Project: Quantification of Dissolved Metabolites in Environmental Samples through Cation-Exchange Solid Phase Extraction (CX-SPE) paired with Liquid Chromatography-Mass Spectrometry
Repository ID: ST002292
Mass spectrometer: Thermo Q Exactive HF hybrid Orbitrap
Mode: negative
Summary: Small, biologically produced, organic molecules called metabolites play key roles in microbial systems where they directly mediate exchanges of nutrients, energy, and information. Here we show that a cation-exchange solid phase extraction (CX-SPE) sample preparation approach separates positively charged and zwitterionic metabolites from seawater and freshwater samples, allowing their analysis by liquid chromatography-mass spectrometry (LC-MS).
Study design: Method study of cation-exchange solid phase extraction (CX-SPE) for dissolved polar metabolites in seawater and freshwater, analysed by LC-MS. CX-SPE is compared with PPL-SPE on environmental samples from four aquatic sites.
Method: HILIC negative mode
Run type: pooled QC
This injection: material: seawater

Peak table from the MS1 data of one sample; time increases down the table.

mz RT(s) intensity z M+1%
261.135 130 4.8e4 - -
152.038 130 4.4e4 - -
179.034 130 4.2e4 - -
229.050 131 4.8e4 - -
174.108 132 2.2e5 - -
90.009 132 2.1e5 - -
152.098 132 1.4e5 - -
164.071 132 1.2e5 - -
113.076 132 6.8e4 - -
235.109 132 6.5e4 - -
150.085 132 5.8e4 - -
133.081 132 5.3e4 - -
120.045 132 5.2e4 - -
122.060 132 4.9e4 - -
126.030 132 4.2e4 - -
137.035 133 2.4e5 - -
149.000 133 1.9e5 - -
213.015 133 1.9e5 - -
133.991 133 1.4e5 - -
139.092 133 1.2e5 - -
119.049 133 1.2e5 - -
222.077 133 6.8e4 - -
219.022 133 5.5e4 - -
174.067 133 4.3e4 - -
185.118 133 4.1e4 - -
92.021 134 2.3e5 - -
127.039 134 2.0e5 - -
204.017 134 1.9e5 - -
254.013 134 1.4e5 - -
93.018 134 1.3e5 - -
329.093 134 1.2e5 - -
200.129 134 1.2e5 - -
239.083 134 1.2e5 - -
93.000 134 1.1e5 - -
178.050 134 9.5e4 - -
83.049 134 9.5e4 - -
97.065 134 8.9e4 - -
171.029 134 8.6e4 - -
128.083 134 7.8e4 - -
233.103 134 7.8e4 - -
201.124 134 7.7e4 - -
153.031 134 6.8e4 - -
197.024 134 6.7e4 - -
215.525 134 5.4e4 - -
205.050 134 5.4e4 - -
187.097 135 3.4e5 - -
226.108 135 2.7e5 - -
123.044 135 2.2e5 - -
172.040 135 2.2e5 - -
173.045 135 2.2e5 - -
192.066 135 2.0e5 - -
166.080 135 1.9e5 - -
150.055 135 1.7e5 - -
177.033 135 1.7e5 - -
235.025 135 1.7e5 - -
127.075 135 1.7e5 - -
392.109 135 1.7e5 - -
119.024 135 1.6e5 - -
170.004 135 1.6e5 - -
185.986 135 1.6e5 - -
113.023 135 1.5e5 - -
136.039 135 1.5e5 - -
209.045 135 1.4e5 - -
125.060 135 1.3e5 - -
166.014 135 1.3e5 - -
179.071 135 1.2e5 - -
185.045 135 1.2e5 - -
158.082 135 1.1e5 - -
201.113 135 1.1e5 - -
153.055 135 1.1e5 - -
183.066 135 1.1e5 - -
113.060 135 1.0e5 - -
241.145 135 9.0e4 - -
211.097 135 8.8e4 - -
245.103 135 7.3e4 - -
155.034 135 7.0e4 - -
242.013 135 6.8e4 - -
229.108 135 6.7e4 - -
217.072 135 6.6e4 - -
189.113 135 6.6e4 - -
227.057 135 6.1e4 - -
241.072 135 5.7e4 - -
257.103 135 5.6e4 - -
236.905 135 5.5e4 - -
351.145 135 5.4e4 - -
323.114 135 5.1e4 - -
154.050 135 4.5e4 - -
215.056 135 4.4e4 - -
139.039 135 4.3e4 - -
211.061 135 4.2e4 - -
175.097 135 4.1e4 - -
325.130 135 4.0e4 - -
255.088 135 3.9e4 - -
217.007 136 2.5e5 - -
313.176 136 2.2e5 - -
256.039 136 2.1e5 2 33
189.077 136 2.0e5 - -
227.129 136 2.0e5 - -
188.035 136 1.7e5 - -
201.077 136 1.6e5 - -
